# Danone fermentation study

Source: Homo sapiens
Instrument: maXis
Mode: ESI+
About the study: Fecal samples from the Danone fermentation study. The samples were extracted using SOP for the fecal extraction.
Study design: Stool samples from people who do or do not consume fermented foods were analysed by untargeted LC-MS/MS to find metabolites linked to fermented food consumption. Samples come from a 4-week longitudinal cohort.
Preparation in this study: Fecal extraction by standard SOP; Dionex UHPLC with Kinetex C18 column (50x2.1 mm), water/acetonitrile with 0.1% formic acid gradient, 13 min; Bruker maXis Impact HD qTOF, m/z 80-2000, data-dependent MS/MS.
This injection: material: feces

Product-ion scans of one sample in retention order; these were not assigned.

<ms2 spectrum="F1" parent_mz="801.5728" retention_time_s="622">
<m_z>87.042 117.089 175.130 233.176 331.208 447.299 467.305 496.840 505.333 525.359 583.392 583.900 621.418 679.461 737.504 795.547 799.526 801.572</m_z>
<int>21 27 21 23 18 22 28 19 34 32 18 20 22 19 34 40 18 100</int>
</ms2>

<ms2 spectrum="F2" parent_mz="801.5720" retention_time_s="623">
<m_z>389.248 429.281 447.291 467.301 467.816 496.332 505.331 525.349 525.839 554.376 563.387 679.455 737.489 737.512 738.492 795.544 796.551 801.569</m_z>
<int>17 14 17 14 15 28 21 20 13 17 14 13 12 16 17 19 13 100</int>
</ms2>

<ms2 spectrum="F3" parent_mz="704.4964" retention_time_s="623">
<m_z>81.032 87.044 99.079 108.087 117.090 244.169 305.871 365.136 366.141 496.822 503.314 679.461 686.802 687.145 687.471 701.800 702.483 704.505</m_z>
<int>8 10 7 6 14 5 10 100 27 5 8 11 28 16 7 5 6 18</int>
</ms2>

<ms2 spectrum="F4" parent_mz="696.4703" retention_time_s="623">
<m_z>81.032 87.044 99.080 233.172 247.831 285.844 316.201 337.107 345.219 447.292 496.833 505.337 507.342 531.359 563.378 692.808 694.478 696.470</m_z>
<int>10 21 13 14 9 9 7 9 8 13 9 8 8 7 7 10 13 100</int>
</ms2>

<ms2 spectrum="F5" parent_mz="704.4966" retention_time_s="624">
<m_z>81.032 99.080 101.094 117.090 186.124 233.179 247.832 273.188 325.221 337.107 363.915 365.135 366.136 621.414 686.803 687.148 702.853 704.488</m_z>
<int>12 7 6 7 6 8 8 7 9 6 7 100 21 8 20 13 7 24</int>
</ms2>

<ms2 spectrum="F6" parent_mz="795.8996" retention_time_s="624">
<m_z>87.044 117.091 157.121 175.133 186.124 273.188 380.243 389.253 409.270 438.289 467.316 496.328 505.332 583.891 612.405 737.523 792.049 793.498</m_z>
<int>14 38 27 29 21 14 28 19 19 35 19 25 17 15 15 19 14 100</int>
</ms2>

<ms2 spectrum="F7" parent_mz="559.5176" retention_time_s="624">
<m_z>87.042 140.044 158.968 261.157 275.030 286.957 332.976 337.107 345.155 401.213 416.219 458.270 497.288 498.478 515.318 519.044 557.467 559.521</m_z>
<int>3 2 2 2 2 2 2 4 2 2 2 2 2 3 3 2 3 100</int>
</ms2>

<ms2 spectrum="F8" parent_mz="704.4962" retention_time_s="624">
<m_z>81.032 87.044 115.075 117.090 157.124 175.135 233.178 244.171 365.137 366.141 563.376 679.473 686.812 687.132 699.162 701.470 702.499 704.497</m_z>
<int>5 10 6 8 5 5 6 5 100 14 8 5 10 8 6 6 6 29</int>
</ms2>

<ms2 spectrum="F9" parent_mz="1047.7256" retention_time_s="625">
<m_z>87.045 679.465 737.506 795.562 969.672 1018.724 1019.159 1019.214 1024.200 1024.704 1025.210 1025.712 1044.225 1044.729 1045.243 1045.758 1046.089 1047.727</m_z>
<int>11 4 6 3 3 9 4 7 7 5 3 4 8 17 15 11 4 100</int>
</ms2>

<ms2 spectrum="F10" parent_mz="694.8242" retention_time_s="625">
<m_z>81.032 87.045 115.079 117.090 157.124 247.829 380.747 423.270 505.334 559.527 561.375 612.410 679.467 680.467 691.464 692.121 692.464 694.816</m_z>
<int>21 55 20 44 28 26 26 27 34 22 21 22 26 23 100 25 74 43</int>
</ms2>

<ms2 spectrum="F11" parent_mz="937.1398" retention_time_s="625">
<m_z>365.135 469.313 686.853 804.226 864.599 875.840 880.939 884.602 913.662 914.164 914.640 933.608 933.685 934.158 934.315 934.656 935.160 937.146</m_z>
<int>7 7 8 6 6 6 7 8 14 9 8 8 8 18 6 22 9 100</int>
</ms2>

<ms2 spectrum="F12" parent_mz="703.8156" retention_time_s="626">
<m_z>87.044 99.079 117.092 175.131 186.123 244.165 306.208 325.220 365.136 366.142 389.248 409.269 496.332 563.373 679.463 698.824 699.162 703.819</m_z>
<int>19 13 18 9 13 12 11 15 100 16 9 11 10 9 15 10 12 17</int>
</ms2>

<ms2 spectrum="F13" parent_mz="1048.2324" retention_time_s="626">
<m_z>81.032 87.044 803.235 853.579 1018.706 1019.204 1023.698 1024.217 1024.681 1044.222 1044.736 1045.247 1045.748 1045.813 1046.258 1046.542 1046.715 1048.228</m_z>
<int>3 9 3 3 4 6 8 5 5 17 24 20 19 4 13 4 86 100</int>
</ms2>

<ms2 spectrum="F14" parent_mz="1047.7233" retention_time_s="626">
<m_z>87.045 115.069 145.082 186.124 445.269 505.338 679.455 1018.695 1019.231 1023.700 1024.207 1024.698 1025.731 1044.232 1044.733 1045.252 1045.753 1047.723</m_z>
<int>6 2 3 2 3 4 2 2 2 3 5 3 2 11 18 15 10 100</int>
</ms2>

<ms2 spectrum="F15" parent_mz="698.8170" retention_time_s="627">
<m_z>87.043 99.078 101.094 175.133 215.140 255.151 313.198 389.251 505.329 559.515 560.523 621.421 640.423 695.985 696.134 696.473 696.799 697.132</m_z>
<int>16 13 10 12 19 10 10 15 12 37 14 13 10 13 100 98 70 24</int>
</ms2>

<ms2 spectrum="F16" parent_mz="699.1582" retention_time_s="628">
<m_z>81.029 87.043 117.090 186.127 380.243 409.262 447.287 467.315 505.340 525.352 559.522 560.514 563.381 679.456 696.134 696.472 696.808 697.145</m_z>
<int>17 23 35 18 17 18 16 17 18 14 46 22 15 20 100 95 80 22</int>
</ms2>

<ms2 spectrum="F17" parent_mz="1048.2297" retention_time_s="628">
<m_z>87.043 200.120 621.418 679.460 795.549 796.554 853.598 970.681 1023.704 1024.190 1024.708 1044.229 1044.731 1045.253 1045.752 1046.260 1046.705 1048.229</m_z>
<int>4 3 2 3 2 2 2 2 2 4 3 7 6 14 17 7 58 100</int>
</ms2>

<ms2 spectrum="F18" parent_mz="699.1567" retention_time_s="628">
<m_z>81.032 99.080 117.092 175.133 267.180 325.221 496.330 505.335 559.515 560.520 563.382 621.418 679.462 696.132 696.467 696.802 697.140 697.467</m_z>
<int>41 24 24 27 21 31 28 50 40 28 24 26 28 100 72 66 57 22</int>
</ms2>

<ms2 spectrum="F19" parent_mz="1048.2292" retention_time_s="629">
<m_z>87.043 117.090 175.133 621.419 621.964 679.465 737.505 1024.224 1043.757 1044.228 1044.735 1045.251 1045.746 1046.255 1046.362 1046.611 1046.707 1048.232</m_z>
<int>4 3 3 2 2 2 2 4 2 6 7 18 13 11 2 3 51 100</int>
</ms2>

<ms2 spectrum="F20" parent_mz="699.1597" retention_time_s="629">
<m_z>81.031 87.045 117.090 157.121 233.177 244.166 267.178 409.268 438.287 447.297 467.307 525.353 560.515 679.466 696.136 696.472 696.806 697.139</m_z>
<int>22 42 57 21 35 21 22 42 43 24 38 40 27 29 53 100 62 38</int>
</ms2>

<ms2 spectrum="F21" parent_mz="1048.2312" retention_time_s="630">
<m_z>87.045 99.080 505.341 621.414 737.504 738.502 795.543 853.584 1024.201 1024.703 1044.231 1044.733 1045.245 1045.751 1046.249 1046.574 1046.708 1048.230</m_z>
<int>2 2 2 3 3 2 2 2 2 3 3 8 13 11 6 2 30 100</int>
</ms2>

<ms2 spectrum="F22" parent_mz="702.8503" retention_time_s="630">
<m_z>81.031 87.043 99.080 117.090 175.134 186.123 233.173 247.830 305.868 325.217 365.134 389.254 438.286 447.292 467.308 467.808 679.461 699.485</m_z>
<int>88 80 67 92 62 84 60 67 58 58 100 84 78 86 79 69 77 72</int>
</ms2>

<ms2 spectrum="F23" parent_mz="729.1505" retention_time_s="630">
<m_z>175.132 683.347 685.353 685.435 686.440 687.441 705.479 705.796 706.151 706.489 706.818 707.156 707.495 725.480 725.845 726.015 727.402 727.477</m_z>
<int>9 8 8 100 37 14 15 12 77 85 59 27 20 10 18 8 8 77</int>
</ms2>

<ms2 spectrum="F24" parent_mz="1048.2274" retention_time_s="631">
<m_z>87.042 233.175 389.260 447.297 505.337 563.376 679.460 737.504 795.543 854.587 1044.226 1044.721 1045.245 1045.749 1046.256 1046.601 1046.703 1048.227</m_z>
<int>2 1 1 1 1 2 2 2 2 1 4 6 15 16 7 1 28 100</int>
</ms2>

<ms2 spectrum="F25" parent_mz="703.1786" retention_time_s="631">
<m_z>81.030 87.044 99.080 117.091 244.166 247.828 325.220 365.136 389.248 409.266 438.287 447.291 467.309 496.329 505.336 563.372 621.417 679.459</m_z>
<int>56 42 51 67 48 44 52 100 55 59 57 61 47 57 58 51 57 86</int>
</ms2>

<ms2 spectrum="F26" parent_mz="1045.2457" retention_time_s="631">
<m_z>87.043 99.080 117.091 203.129 337.108 505.338 563.372 564.378 621.413 737.506 738.495 795.545 853.581 854.593 912.625 1023.705 1043.269 1045.246</m_z>
<int>43 34 19 23 22 35 23 19 25 34 16 21 21 31 23 28 23 100</int>
</ms2>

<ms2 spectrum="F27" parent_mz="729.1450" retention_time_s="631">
<m_z>306.218 337.101 685.431 686.437 687.434 705.465 705.797 705.821 706.146 706.486 706.816 707.158 707.492 725.148 725.239 725.488 727.476 727.581</m_z>
<int>6 6 90 31 13 7 5 5 75 100 54 32 14 8 6 16 56 6</int>
</ms2>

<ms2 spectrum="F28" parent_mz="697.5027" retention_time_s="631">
<m_z>99.079 117.088 175.131 186.124 233.170 247.829 267.174 380.243 438.289 447.294 467.309 496.325 505.331 525.344 559.520 621.415 695.481 695.972</m_z>
<int>100 87 43 62 53 43 52 47 89 93 74 46 45 39 50 38 48 38</int>
</ms2>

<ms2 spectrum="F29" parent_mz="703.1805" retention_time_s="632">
<m_z>99.079 117.090 157.122 186.123 247.830 267.175 305.871 325.219 365.135 389.252 438.287 447.292 467.308 496.329 505.334 563.378 621.417 679.458</m_z>
<int>53 77 42 46 53 42 54 56 100 46 58 74 64 65 61 59 50 56</int>
</ms2>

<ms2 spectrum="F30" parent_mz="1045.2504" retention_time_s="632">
<m_z>87.043 99.083 381.129 445.265 505.331 563.382 621.424 679.453 737.500 795.538 796.548 853.591 854.579 911.632 969.674 1023.699 1027.709 1045.250</m_z>
<int>16 13 9 9 17 9 10 32 16 24 10 28 12 15 18 16 11 100</int>
</ms2>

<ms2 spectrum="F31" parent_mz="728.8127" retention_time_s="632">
<m_z>87.044 322.327 337.099 685.432 686.438 706.148 706.482 706.612 706.814 707.151 707.488 724.999 725.149 725.490 725.996 726.152 726.484 726.845</m_z>
<int>5 5 13 67 21 98 100 5 53 54 6 8 10 25 6 16 8 5</int>
</ms2>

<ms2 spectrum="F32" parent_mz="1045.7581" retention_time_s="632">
<m_z>87.045 99.080 115.077 117.092 175.134 447.291 563.377 621.417 679.469 737.501 795.549 853.595 911.621 969.663 1027.704 1043.778 1044.241 1045.755</m_z>
<int>15 6 7 6 7 6 9 14 13 12 17 12 10 10 7 11 27 100</int>
</ms2>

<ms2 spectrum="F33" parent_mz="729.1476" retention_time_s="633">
<m_z>418.286 685.437 686.440 687.449 705.816 706.152 706.488 706.820 707.158 707.479 725.174 725.492 725.824 726.164 726.510 727.201 727.410 727.487</m_z>
<int>4 48 22 5 8 74 100 56 25 8 10 14 11 9 9 4 5 19</int>
</ms2>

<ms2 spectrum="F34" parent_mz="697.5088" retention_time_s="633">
<m_z>99.080 117.091 247.832 351.225 371.240 380.249 389.249 438.290 438.796 447.293 467.310 467.807 496.334 505.336 525.354 554.375 563.376 621.416</m_z>
<int>85 77 96 54 55 50 80 61 51 100 75 55 60 67 48 52 51 57</int>
</ms2>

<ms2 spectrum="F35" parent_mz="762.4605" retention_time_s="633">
<m_z>101.071 226.947 331.221 337.103 445.231 695.456 705.479 706.153 706.389 706.487 706.826 707.161 707.471 758.549 758.860 759.174 759.497 760.537</m_z>
<int>100 8 4 5 7 6 5 44 5 56 33 20 7 5 7 5 5 8</int>
</ms2>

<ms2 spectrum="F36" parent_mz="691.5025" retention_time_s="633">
<m_z>87.046 99.080 115.077 117.091 175.139 195.147 233.173 389.249 447.295 505.337 559.524 680.481 687.462 687.809 688.141 688.317 688.445 689.453</m_z>
<int>41 53 25 58 74 27 49 20 34 35 35 31 24 100 39 27 32 64</int>
</ms2>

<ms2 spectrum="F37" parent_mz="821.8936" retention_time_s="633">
<m_z>87.044 88.051 200.125 203.125 306.203 337.105 412.263 706.486 706.828 802.897 803.227 803.564 803.898 818.252 818.603 819.898 820.238 821.890</m_z>
<int>9 8 7 8 6 7 7 10 14 15 29 13 7 7 9 27 25 100</int>
</ms2>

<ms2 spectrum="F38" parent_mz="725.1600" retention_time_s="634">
<m_z>242.146 337.110 480.301 663.460 685.441 686.445 706.149 706.488 706.716 706.752 706.820 707.160 707.500 722.490 722.523 723.173 723.497 725.163</m_z>
<int>6 5 5 5 46 16 86 100 6 7 52 16 8 7 6 14 8 36</int>
</ms2>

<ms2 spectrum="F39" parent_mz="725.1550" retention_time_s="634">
<m_z>87.044 117.091 685.435 686.444 687.450 705.815 706.151 706.294 706.487 706.821 707.155 707.482 707.815 721.501 723.173 723.503 723.612 725.157</m_z>
<int>4 5 52 26 5 4 92 4 100 46 19 5 4 4 9 16 7 31</int>
</ms2>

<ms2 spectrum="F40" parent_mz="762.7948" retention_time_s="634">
<m_z>101.071 315.095 365.137 445.230 560.533 563.373 706.151 706.488 706.822 707.163 707.490 707.822 718.241 759.021 759.821 760.312</m_z>
<int>100 3 4 8 3 4 57 66 36 27 12 4 4 4 5 3</int>
</ms2>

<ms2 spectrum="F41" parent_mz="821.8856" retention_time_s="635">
<m_z>81.030 87.046 101.096 287.192 337.104 706.153 706.495 706.829 801.547 802.893 803.219 803.542 803.896 817.903 818.578 819.900 820.232 821.882</m_z>
<int>7 10 8 7 8 7 8 10 7 19 14 18 8 6 7 40 19 100</int>
</ms2>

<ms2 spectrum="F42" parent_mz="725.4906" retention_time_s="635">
<m_z>157.121 200.122 365.137 663.455 685.438 686.442 687.437 705.986 706.151 706.488 706.757 706.823 707.159 707.490 723.170 723.506 723.839 725.491</m_z>
<int>5 10 7 7 61 19 7 5 100 82 6 64 18 9 13 25 9 65</int>
</ms2>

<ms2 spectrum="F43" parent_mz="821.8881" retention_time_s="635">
<m_z>81.030 87.045 99.079 680.463 706.155 706.496 706.821 707.156 802.899 803.232 803.579 803.899 804.234 818.590 819.037 819.905 820.236 821.891</m_z>
<int>9 9 7 6 8 6 6 7 17 23 6 15 12 6 9 34 47 100</int>
</ms2>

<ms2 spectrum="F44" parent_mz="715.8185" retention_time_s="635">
<m_z>99.080 115.075 234.844 257.158 330.210 337.099 341.215 374.759 394.252 447.301 663.493 712.153 712.489 712.821 713.253 713.478 713.966 715.818</m_z>
<int>14 15 11 9 9 16 10 9 11 12 9 31 19 11 10 20 12 100</int>
</ms2>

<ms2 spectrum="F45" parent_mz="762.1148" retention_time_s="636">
<m_z>101.071 153.098 158.965 317.207 445.232 706.040 706.152 706.397 706.484 706.820 707.158 707.493 707.817 758.004 758.490 758.536 759.014 759.509</m_z>
<int>100 4 4 4 10 5 45 5 54 56 23 10 5 6 6 10 6 5</int>
</ms2>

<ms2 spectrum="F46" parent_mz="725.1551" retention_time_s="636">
<m_z>87.044 117.091 175.134 685.370 685.441 686.443 687.442 705.805 706.155 706.488 706.825 707.148 707.476 707.822 721.513 723.181 723.503 725.156</m_z>
<int>14 7 6 7 42 26 8 7 81 100 59 21 7 5 8 13 26 76</int>
</ms2>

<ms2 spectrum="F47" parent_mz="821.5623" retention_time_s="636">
<m_z>87.045 337.104 706.151 706.484 706.816 707.148 778.537 802.888 803.233 803.559 803.887 817.893 818.558 818.673 818.904 818.933 819.902 821.553</m_z>
<int>15 15 22 12 15 11 12 18 21 20 10 12 14 8 10 9 36 100</int>
</ms2>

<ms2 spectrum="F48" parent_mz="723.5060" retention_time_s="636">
<m_z>81.028 87.047 200.119 337.120 365.129 371.245 467.310 663.442 685.438 686.433 703.213 706.156 706.501 706.822 720.499 720.944 721.483 721.594</m_z>
<int>13 12 15 26 15 17 12 12 100 16 14 97 44 17 20 12 19 11</int>
</ms2>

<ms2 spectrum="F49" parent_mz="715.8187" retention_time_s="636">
<m_z>81.031 87.045 99.080 229.152 233.175 337.102 345.224 369.255 437.276 711.836 712.485 712.810 713.497 713.733 713.848 713.988 714.184 715.822</m_z>
<int>22 25 14 14 13 26 14 15 16 20 41 25 13 16 29 26 24 100</int>
</ms2>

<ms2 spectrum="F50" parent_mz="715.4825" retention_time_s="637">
<m_z>101.101 159.135 215.139 247.160 315.203 316.208 337.112 379.241 711.471 711.823 712.142 712.492 712.584 712.815 712.966 713.571 713.835 715.488</m_z>
<int>6 8 6 8 9 7 11 7 14 35 37 40 9 8 8 8 15 100</int>
</ms2>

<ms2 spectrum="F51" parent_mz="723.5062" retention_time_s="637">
<m_z>81.032 87.045 305.867 352.729 467.301 487.316 640.437 679.471 685.443 686.440 706.158 706.484 706.819 719.995 720.173 720.501 721.507 723.496</m_z>
<int>11 36 13 9 10 10 12 9 100 42 75 61 12 12 14 12 20 21</int>
</ms2>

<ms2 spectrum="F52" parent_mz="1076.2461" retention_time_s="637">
<m_z>87.041 117.100 140.064 576.129 621.420 706.150 772.638 795.533 990.681 1047.739 1048.234 1048.755 1049.233 1054.228 1073.256 1073.761 1074.243 1076.236</m_z>
<int>11 8 6 6 6 12 7 7 6 42 65 22 12 10 17 14 9 100</int>
</ms2>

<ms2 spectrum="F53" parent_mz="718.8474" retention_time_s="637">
<m_z>81.032 115.078 117.091 337.106 365.148 366.139 408.262 437.286 524.342 583.400 621.422 715.404 715.485 715.682 715.817 716.160 716.486 716.546</m_z>
<int>8 11 14 25 11 8 14 9 8 9 8 10 100 8 86 59 19 16</int>
</ms2>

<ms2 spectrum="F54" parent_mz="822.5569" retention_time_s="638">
<m_z>87.046 337.104 706.146 706.479 802.885 803.229 803.559 803.896 804.584 818.939 819.261 819.570 819.903 820.242 820.567 820.920 821.053 822.564</m_z>
<int>17 17 29 20 25 54 26 13 11 11 18 13 17 92 54 28 12 100</int>
</ms2>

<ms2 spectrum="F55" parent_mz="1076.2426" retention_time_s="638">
<m_z>87.042 99.080 117.093 203.119 351.236 591.388 1047.725 1048.145 1048.240 1048.732 1049.241 1052.545 1053.128 1071.822 1073.257 1073.755 1074.286 1076.240</m_z>
<int>7 7 5 6 5 7 20 6 21 15 5 6 6 6 15 18 8 100</int>
</ms2>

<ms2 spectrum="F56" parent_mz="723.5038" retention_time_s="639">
<m_z>87.045 101.098 117.091 233.178 247.157 447.296 563.384 677.438 685.440 686.443 706.155 706.488 706.820 720.484 721.504 721.589 721.835 723.500</m_z>
<int>22 14 21 19 17 14 21 22 100 46 75 51 18 17 32 14 14 55</int>
</ms2>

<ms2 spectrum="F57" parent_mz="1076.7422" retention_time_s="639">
<m_z>337.111 584.971 706.459 878.622 1047.204 1047.721 1048.228 1048.752 1049.260 1049.871 1052.734 1073.264 1073.754 1073.995 1074.259 1074.770 1074.929 1076.746</m_z>
<int>5 7 7 6 9 22 20 10 10 6 6 22 13 7 22 15 6 100</int>
</ms2>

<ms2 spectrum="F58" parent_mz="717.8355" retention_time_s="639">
<m_z>101.098 117.092 247.829 313.195 369.258 371.247 495.276 503.319 580.440 631.420 638.332 648.128 679.462 697.235 715.400 715.488 715.823 716.155</m_z>
<int>5 9 14 5 6 9 5 6 6 5 5 5 9 7 6 72 100 54</int>
</ms2>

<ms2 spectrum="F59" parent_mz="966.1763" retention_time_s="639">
<m_z>81.032 157.121 226.958 293.211 676.818 706.156 706.495 802.900 862.623 918.254 921.632 926.061 941.220 962.204 962.503 963.183 963.676 964.190</m_z>
<int>47 32 24 27 22 49 74 24 24 31 30 23 30 33 24 100 95 43</int>
</ms2>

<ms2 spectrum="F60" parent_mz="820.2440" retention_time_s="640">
<m_z>81.032 87.045 229.149 350.218 612.422 706.147 706.505 706.832 724.816 763.518 803.248 803.876 816.067 816.566 817.050 817.569 818.584 820.237</m_z>
<int>48 95 30 38 30 61 51 59 39 29 44 30 60 60 62 72 34 100</int>
</ms2>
